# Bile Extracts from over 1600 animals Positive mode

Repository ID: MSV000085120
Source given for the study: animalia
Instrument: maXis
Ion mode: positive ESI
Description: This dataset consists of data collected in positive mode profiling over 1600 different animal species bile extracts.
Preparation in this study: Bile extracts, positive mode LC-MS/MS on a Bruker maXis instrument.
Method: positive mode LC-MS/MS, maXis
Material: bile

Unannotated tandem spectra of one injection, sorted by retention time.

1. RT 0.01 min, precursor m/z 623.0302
++++ above 70% of base peak: 540.006,623.032. +++ 30-70%: 477.988. ++ 10-30%: 558.015,475.993,393.970,455.987,415.972,413.977,331.954,541.010. + below 10%: 351.960,289.942,457.983,269.935,395.967,478.988,353.956.

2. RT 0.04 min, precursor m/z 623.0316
++++ above 70% of base peak: 540.005,623.034. +++ 30-70%: 477.991,558.017. ++ 10-30%: 393.971,475.992,455.985,413.974,541.010,331.955,415.971,351.958. + below 10%: 289.944,457.986,353.954,478.991,290.928,287.944.

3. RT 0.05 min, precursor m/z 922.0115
++++ above 70% of base peak: 922.016. + below 10%: 789.983,311.182,175.039,321.915,920.224.

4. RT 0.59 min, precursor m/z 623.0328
++++ above 70% of base peak: 540.006,623.032. +++ 30-70%: 477.989,558.016. ++ 10-30%: 475.993,393.972,455.987,413.976,415.973,541.006,331.953. + below 10%: 351.960,289.940,457.983,478.990,373.967,290.929,269.936.

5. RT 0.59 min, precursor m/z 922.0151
++++ above 70% of base peak: 922.011. + below 10%: 677.966,790.011,226.066,789.964,206.044,206.016,545.954,847.666,579.110,222.044.

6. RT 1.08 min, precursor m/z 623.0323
++++ above 70% of base peak: 540.007,623.033. +++ 30-70%: 477.989,558.016. ++ 10-30%: 393.969,475.996,455.986,413.976,415.972,331.953,541.012. + below 10%: 351.957,289.943,457.984,353.955,478.991,395.967,290.929.

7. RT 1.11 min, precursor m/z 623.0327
++++ above 70% of base peak: 540.007,623.032. +++ 30-70%: 477.989,558.018. ++ 10-30%: 393.970,455.989,475.993,415.971,413.975,541.008,331.952. + below 10%: 351.960,289.945,457.984,329.955,287.949,353.954,291.939.

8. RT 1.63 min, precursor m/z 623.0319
++++ above 70% of base peak: 540.006,623.031. +++ 30-70%: 477.989,558.018. ++ 10-30%: 475.993,393.967,455.988,413.976,541.008,415.970,331.953. + below 10%: 289.943,457.984,351.958,290.927,478.986,373.961,559.021.

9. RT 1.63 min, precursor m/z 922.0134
++++ above 70% of base peak: 922.015. + below 10%: 789.966,790.006,144.087,491.566,389.089.

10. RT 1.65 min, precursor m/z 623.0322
++++ above 70% of base peak: 540.006,623.032. +++ 30-70%: 477.988,558.015. ++ 10-30%: 393.968,475.989,455.985,413.977,415.972,541.008,331.951,351.960. + below 10%: 289.944,457.981,478.984,373.968,291.939,559.022.

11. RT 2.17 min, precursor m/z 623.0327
++++ above 70% of base peak: 540.006,623.031. +++ 30-70%: 477.989,558.018. ++ 10-30%: 475.993,393.970,455.989,415.973,413.977,331.953,541.010. + below 10%: 351.957,289.940,457.984,395.964,373.963,559.019,291.937.

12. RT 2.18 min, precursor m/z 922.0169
++++ above 70% of base peak: 922.012. + below 10%: 453.946,789.999,301.144,524.848.

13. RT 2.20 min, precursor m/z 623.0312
++++ above 70% of base peak: 540.005,623.032. +++ 30-70%: 477.988,558.016. ++ 10-30%: 475.993,393.970,455.987,331.954,413.976,415.975,541.007. + below 10%: 351.960,289.939,457.983,353.958,478.984,125.992,291.939.

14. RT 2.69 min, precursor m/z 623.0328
++++ above 70% of base peak: 540.005,623.032. +++ 30-70%: 477.990,558.016. ++ 10-30%: 475.993,393.969,455.988,415.975,413.977,331.954,541.011,351.961. + below 10%: 289.942,457.984,478.990,287.947,353.956,395.969.

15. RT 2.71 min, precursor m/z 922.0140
++++ above 70% of base peak: 301.070,922.020. ++ 10-30%: 302.069. + below 10%: 226.015,303.055,789.995,319.077,300.957,644.023,606.012,249.057,301.144.

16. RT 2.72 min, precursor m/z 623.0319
++++ above 70% of base peak: 540.006,623.033. +++ 30-70%: 477.990,558.018. ++ 10-30%: 393.969,475.992,455.987,415.968,413.975,331.950,541.007. + below 10%: 351.958,457.979,289.941,125.991,353.952,478.991,559.016.

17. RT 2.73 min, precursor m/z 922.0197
++++ above 70% of base peak: 922.017. +++ 30-70%: 301.069. + below 10%: 301.028,303.043,789.993,303.086,302.073,789.931,395.127,599.902,622.027.

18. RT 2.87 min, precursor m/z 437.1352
++++ above 70% of base peak: 437.136. +++ 30-70%: 379.124. ++ 10-30%: 251.084,221.067,207.049,291.109,177.043,277.095,335.149,380.116. + below 10%: 195.057,233.062,247.079,278.102,265.091,335.096,151.018,115.011.

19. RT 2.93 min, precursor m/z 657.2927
++++ above 70% of base peak: 481.259. ++ 10-30%: 482.260,657.292. + below 10%: 483.257,481.099,482.189.

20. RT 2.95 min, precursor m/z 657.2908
++++ above 70% of base peak: 481.261. ++ 10-30%: 482.266. + below 10%: 482.218,483.256,415.991,133.098,339.206,210.089,140.008,384.989,592.781,203.143.

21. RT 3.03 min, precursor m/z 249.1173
++++ above 70% of base peak: 207.052. +++ 30-70%: 205.092,249.114,233.072,227.106,181.039. ++ 10-30%: 163.027,189.043,183.079,161.062,225.061,234.069,145.016. + below 10%: 204.055,184.078,137.011,215.049,229.030.

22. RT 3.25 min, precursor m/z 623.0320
++++ above 70% of base peak: 623.032,540.006. +++ 30-70%: 477.988,558.017. ++ 10-30%: 475.993,393.969,455.988,413.975,415.972,541.011. + below 10%: 351.961,331.953,353.955,559.026,289.939,457.976,291.939,373.967.

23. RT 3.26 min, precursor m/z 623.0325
++++ above 70% of base peak: 540.006,623.032. +++ 30-70%: 477.990. ++ 10-30%: 558.017,393.971,455.986,475.990,413.977,415.972,541.008,331.953. + below 10%: 457.988,351.961,373.964,291.936,269.937,289.942,329.957.

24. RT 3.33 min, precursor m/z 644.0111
++++ above 70% of base peak: 641.302. +++ 30-70%: 642.300. ++ 10-30%: 583.298. + below 10%: 644.004,641.197,584.306,602.033,321.084,641.143,375.092,467.219,283.109,146.062,360.665,376.090,147.064,327.095,241.089.

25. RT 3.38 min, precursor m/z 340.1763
++++ above 70% of base peak: 338.173,251.096. +++ 30-70%: 233.060,175.074,219.113,337.679,205.094,208.120,177.116,252.089,174.056,202.109,277.093,240.107,144.096,189.025.

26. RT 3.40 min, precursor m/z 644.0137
++++ above 70% of base peak: 641.301. +++ 30-70%: 642.307. ++ 10-30%: 583.303,583.273,602.021. + below 10%: 583.200,584.269,584.301,447.156,103.041,268.114,601.981,525.283,265.119,327.111,603.021,384.061,95.064.

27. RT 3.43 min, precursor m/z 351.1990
++++ above 70% of base peak: 133.086,177.113,103.040. +++ 30-70%: 203.064. ++ 10-30%: 247.105,181.051,235.113,195.047,322.136,277.091,331.182,174.072,204.078,168.052,328.668,221.130,251.081,349.146.

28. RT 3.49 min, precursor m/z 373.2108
++++ above 70% of base peak: 133.087,177.111,194.074,103.043. +++ 30-70%: 225.090,203.075,181.063. ++ 10-30%: 247.093,221.130,152.069,235.119,175.104.

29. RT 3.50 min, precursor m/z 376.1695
++++ above 70% of base peak: 103.043,152.072. +++ 30-70%: 194.076,201.069,257.107,357.070. ++ 10-30%: 102.093,230.122,207.057,149.010,223.104,297.094,369.221,331.216,254.144,184.085,354.975,107.052.

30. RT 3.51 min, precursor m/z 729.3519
++++ above 70% of base peak: 729.353. + below 10%: 671.345,672.377,671.297,622.023,243.101,643.998,361.053,133.086,640.597,359.100,432.151,342.231,680.151,218.106,347.215,389.233.

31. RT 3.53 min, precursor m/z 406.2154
++++ above 70% of base peak: 406.216. ++ 10-30%: 133.087. + below 10%: 177.112,149.133,221.134,365.149,403.707,251.061,387.179,221.115,135.081,110.076,141.008,237.140,339.210,308.813,404.170,167.042.

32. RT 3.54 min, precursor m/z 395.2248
++++ above 70% of base peak: 133.083. +++ 30-70%: 177.112,103.037. ++ 10-30%: 203.077,283.172,391.157,233.070,191.099,252.084,207.121,287.152,217.105,356.084,393.200,243.110,165.097,253.175,375.200.

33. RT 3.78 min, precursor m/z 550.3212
++++ above 70% of base peak: 374.289. +++ 30-70%: 297.204. ++ 10-30%: 375.291,550.317. + below 10%: 195.174,141.019,298.204,177.163,144.104,171.068,376.294,376.272,196.178,195.148,131.038,140.990,103.038.

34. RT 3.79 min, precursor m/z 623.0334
++++ above 70% of base peak: 540.006,623.031. +++ 30-70%: 477.987,558.016. ++ 10-30%: 393.969,475.993,455.985,541.010,413.976,415.969,331.952. + below 10%: 351.962,457.980,478.988,289.940,287.948,395.969,291.940.

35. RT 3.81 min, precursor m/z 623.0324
++++ above 70% of base peak: 540.006,623.032. +++ 30-70%: 477.990,558.016. ++ 10-30%: 475.992,393.971,455.987,415.971,413.976,541.007,351.960,331.952. + below 10%: 289.940,457.982,329.956,287.949,353.954,559.027.

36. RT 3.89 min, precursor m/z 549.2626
++++ above 70% of base peak: 373.234. +++ 30-70%: 199.020. ++ 10-30%: 374.290,391.247,374.233,148.003,392.249. + below 10%: 297.206,547.349,414.262,373.115,141.016,107.079,534.265,494.259,127.101,201.025,177.155.

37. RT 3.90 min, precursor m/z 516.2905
++++ above 70% of base peak: 462.268,208.065,199.146. +++ 30-70%: 126.022,337.247,185.132,161.131,463.271,159.120. ++ 10-30%: 213.165,319.245,173.129,227.143,338.254,175.149,200.149,133.098,227.175.

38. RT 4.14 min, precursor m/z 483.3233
++++ above 70% of base peak: 483.319. +++ 30-70%: 465.318. ++ 10-30%: 335.230,183.118,387.256,353.245,208.070,229.159,466.321,173.130,126.022,211.144,153.040,131.082,225.119,444.279,410.269,225.158.

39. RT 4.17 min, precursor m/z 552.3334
++++ above 70% of base peak: 340.284. +++ 30-70%: 280.262,358.289,322.273,262.253. ++ 10-30%: 341.285,281.265,263.235,298.279,376.302. + below 10%: 522.279,322.238,141.011,376.279,359.286,341.244,304.276,505.273.

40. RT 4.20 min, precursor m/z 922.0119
++++ above 70% of base peak: 922.004. + below 10%: 305.233,385.143,580.228,771.304,542.619,425.289.

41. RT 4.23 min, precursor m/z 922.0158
++++ above 70% of base peak: 922.016. + below 10%: 526.273,287.155,843.551,447.170,789.982,176.060,301.140,688.650,558.216,692.344,748.332,888.346.

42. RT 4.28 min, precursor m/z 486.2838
++++ above 70% of base peak: 486.279. + below 10%: 468.277,412.267,469.273,211.153,411.206,411.245,468.240,470.278,484.254,227.122,276.166,317.242,431.270,121.100,429.266,220.136,110.074.

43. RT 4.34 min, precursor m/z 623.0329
++++ above 70% of base peak: 540.005,623.032. +++ 30-70%: 477.989,558.015. ++ 10-30%: 455.986,475.994,393.967,331.952,415.971,413.973,541.004. + below 10%: 457.982,351.959,289.944,478.988,353.960,204.973,414.968.

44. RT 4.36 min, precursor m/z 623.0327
++++ above 70% of base peak: 623.032,540.005. +++ 30-70%: 477.990,558.015. ++ 10-30%: 475.992,393.967,455.987,541.011,413.976,331.949,415.968,351.960. + below 10%: 289.943,287.947,457.981,290.925,329.962,478.986.

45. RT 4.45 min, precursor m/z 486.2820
++++ above 70% of base peak: 486.282. ++ 10-30%: 468.247. + below 10%: 469.274,215.153,429.246,413.280,340.278,159.128,307.141,336.135,98.974,171.132,470.275,244.210,428.268,201.166,443.182,125.055.

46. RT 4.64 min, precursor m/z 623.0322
++++ above 70% of base peak: 540.006,623.032. +++ 30-70%: 477.988,558.017. ++ 10-30%: 475.995,393.970,455.987,415.974,413.976,331.953,541.011. + below 10%: 351.960,289.940,457.982,287.946,559.018,478.984,333.949.

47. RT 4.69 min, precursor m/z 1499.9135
++++ above 70% of base peak: 464.282,482.293. +++ 30-70%: 999.604,500.303,1000.609. ++ 10-30%: 465.282,483.297,1001.614,501.304. + below 10%: 466.282,484.289,981.598,1002.601,502.291,983.585,1003.607,982.581,982.629.

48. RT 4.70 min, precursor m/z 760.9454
++++ above 70% of base peak: 464.281,522.286. +++ 30-70%: 465.284. ++ 10-30%: 486.265,504.274,523.289,482.294,466.286,505.277. + below 10%: 487.264,483.302,524.283,148.006,339.270,500.303,467.292,506.287,464.160.

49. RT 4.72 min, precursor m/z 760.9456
++++ above 70% of base peak: 464.280. +++ 30-70%: 522.286. ++ 10-30%: 504.272,465.284,486.264,523.292,482.293. + below 10%: 487.271,466.287,339.266,505.285,524.287,464.185,148.000,506.275,483.288,525.285,505.236.

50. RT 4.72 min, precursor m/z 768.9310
++++ above 70% of base peak: 464.283. +++ 30-70%: 522.279. ++ 10-30%: 465.285,504.278,486.264,523.297. + below 10%: 466.289,201.168,339.268,482.296,502.220,544.277,482.239,487.280,215.182,505.244,126.022,465.194.

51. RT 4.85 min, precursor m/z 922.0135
++++ above 70% of base peak: 922.015. ++ 10-30%: 544.260. + below 10%: 544.292,423.349,470.262,545.253,471.277,464.289,735.259,398.310,114.071,677.977,596.229,790.076,805.137,176.097.

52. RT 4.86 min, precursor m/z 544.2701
++++ above 70% of base peak: 544.273. + below 10%: 504.259,263.134,105.068,350.289,463.240,487.212,526.257,488.238,327.139,486.199,103.038,366.259,255.104,282.009,339.224,123.032,489.342.

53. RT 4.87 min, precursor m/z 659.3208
++++ above 70% of base peak: 307.259. +++ 30-70%: 483.293. ++ 10-30%: 199.021,308.264,544.267,484.305. + below 10%: 545.261,571.262,309.272,113.026,546.276,266.050,513.199,269.232,538.258,578.243,199.237,174.059.

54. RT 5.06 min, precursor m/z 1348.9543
++++ above 70% of base peak: 432.309. +++ 30-70%: 414.298,450.319. ++ 10-30%: 433.312,451.323,415.301,899.637,900.639. + below 10%: 434.314,901.646,452.326,416.304.

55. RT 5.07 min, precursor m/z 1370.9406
++++ above 70% of base peak: 472.303. ++ 10-30%: 473.305,470.287. + below 10%: 471.292,432.309,474.308,921.623,414.295,450.323,922.624,433.315,937.585,415.300.

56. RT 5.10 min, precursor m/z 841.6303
++++ above 70% of base peak: 414.297. +++ 30-70%: 415.302. ++ 10-30%: 432.311,412.282,339.264,430.290. + below 10%: 356.291,433.308,413.289,431.296,158.080,321.262,215.180,450.323,416.306,201.162,357.298,337.251.

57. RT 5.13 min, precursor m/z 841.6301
++++ above 70% of base peak: 414.299. ++ 10-30%: 432.310,415.297,487.370. + below 10%: 433.317,339.272,414.233,175.150,416.305,488.389,663.415,201.152,356.289,664.414,414.125,340.275,321.239,202.172.

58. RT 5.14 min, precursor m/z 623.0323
++++ above 70% of base peak: 540.005,623.032. +++ 30-70%: 477.988,558.015. ++ 10-30%: 475.988,393.971,455.983,415.968,413.976,331.953. + below 10%: 541.005,351.958,289.944,395.967,457.982,353.954,559.022,269.941.

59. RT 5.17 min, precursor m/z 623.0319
++++ above 70% of base peak: 540.005,623.032. +++ 30-70%: 477.990. ++ 10-30%: 558.017,393.970,475.993,455.989,415.972,413.976. + below 10%: 541.012,331.951,351.957,289.942,457.984,329.961,352.950,373.956,395.966.

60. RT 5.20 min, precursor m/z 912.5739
++++ above 70% of base peak: 912.573. ++ 10-30%: 414.306. + below 10%: 644.019,472.288,264.175,239.141,466.322,494.285,297.105,412.284,741.454,397.258,264.155,434.285,496.310,601.303,187.131,411.219.
